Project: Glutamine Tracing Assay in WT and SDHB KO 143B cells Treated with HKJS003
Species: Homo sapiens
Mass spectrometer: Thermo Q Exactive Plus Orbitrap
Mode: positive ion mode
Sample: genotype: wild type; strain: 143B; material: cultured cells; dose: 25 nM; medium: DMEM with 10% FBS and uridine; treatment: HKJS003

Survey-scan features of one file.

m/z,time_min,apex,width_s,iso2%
81.071,0.07,1.3e5,9,-
124.112,0.07,9.7e4,15,-
128.144,0.10,2.8e5,15,-
126.128,0.10,2.1e5,12,-
112.112,0.10,9.5e4,23,-
109.102,0.10,9.2e4,13,-
211.133,0.10,2.1e4,12,-
110.097,0.12,4.7e4,7,-
168.175,0.12,3.6e4,9,-
180.175,0.12,3.4e4,12,-
166.159,0.12,2.7e4,10,-
149.133,0.12,2.7e4,13,-
222.112,0.17,2.0e4,9,-
790.589,0.20,2.3e4,19,-
209.013,0.20,1.9e4,16,-
154.990,0.22,1.3e5,10,-
394.209,0.22,2.3e4,20,-
302.172,0.22,2.3e4,13,-
401.247,0.22,2.1e4,9,-
167.118,0.29,2.8e4,17,-
149.096,0.29,2.7e4,17,-
134.072,0.29,2.4e4,10,-
130.172,0.32,3.2e4,12,-
373.121,0.34,2.8e4,12,-
235.181,0.34,2.7e4,31,-
186.185,0.34,2.5e4,18,-
150.103,0.34,2.0e4,16,-
133.099,0.34,1.8e4,12,-
105.045,0.37,9.6e4,23,-
122.085,0.37,1.9e4,15,-
154.134,0.39,2.2e4,10,-
175.131,0.39,2.1e4,13,-
494.566,0.39,2.1e4,23,-
458.348,0.39,2.0e4,15,-
255.232,0.39,2.0e4,26,-
120.066,0.39,1.8e4,12,-
167.082,0.41,3.1e4,99,-
124.041,0.41,2.5e4,9,-
558.434,0.41,2.5e4,50,-
230.175,0.41,2.5e4,20,-
192.122,0.44,2.3e4,35,-
160.097,0.44,2.3e4,28,-
130.168,0.44,2.2e4,16,-
74.095,0.46,6.3e4,23,-
168.077,0.46,2.4e4,41,-
112.095,0.46,2.2e4,9,-
150.027,0.46,2.1e4,15,-
285.181,0.54,2.5e4,15,-
199.133,0.56,3.6e4,58,-
106.087,0.56,2.6e4,39,-
198.185,0.56,2.6e4,44,-
188.129,0.56,2.2e4,35,-
149.096,0.56,2.1e4,19,-
476.324,0.56,1.9e4,15,-
208.063,0.58,2.6e4,39,-
586.466,0.58,2.4e4,16,-
163.098,0.58,2.3e4,19,-
235.081,0.58,2.0e4,25,-
304.176,0.58,1.9e4,7,-
211.133,0.61,2.0e4,13,-
181.134,0.61,1.8e4,9,-
130.154,0.63,1.2e5,22,-
118.083,0.63,5.1e4,36,-
202.108,0.63,2.5e4,16,-
790.589,0.63,2.1e4,16,-
207.070,0.63,2.1e4,13,-
283.227,0.63,2.1e4,16,-
394.239,0.66,2.9e4,15,-
537.377,0.66,2.7e4,54,-
226.180,0.66,2.3e4,47,-
234.222,0.66,2.0e4,10,-
127.073,0.66,2.0e4,16,-
118.091,0.68,3.7e4,19,-
101.060,0.68,2.5e4,12,-
169.978,0.71,2.8e4,15,-
203.184,0.71,2.6e4,10,-
405.200,0.71,2.5e4,38,-
126.078,0.73,2.5e4,28,-
380.223,0.73,2.3e4,10,-
153.139,0.75,2.4e4,35,-
205.137,0.75,2.0e4,12,-
132.081,0.78,3.4e4,23,-
227.201,0.78,2.4e4,12,-
343.131,0.78,2.2e4,17,-
217.162,0.78,2.1e4,10,-
96.064,0.78,1.8e4,20,-
130.154,0.80,1.4e5,35,-
130.166,0.80,5.8e4,25,-
564.360,0.80,2.8e4,15,-
156.113,0.80,2.2e4,12,-
257.149,0.80,1.8e4,17,-
105.045,0.83,8.7e4,10,-
118.091,0.83,4.6e4,26,-
304.300,0.83,3.3e4,63,-
184.133,0.83,2.5e4,68,-
167.118,0.83,2.4e4,23,-
216.160,0.83,2.3e4,23,-
235.181,0.83,1.9e4,13,-
158.161,0.83,1.9e4,25,-
130.163,0.85,1.6e5,35,-
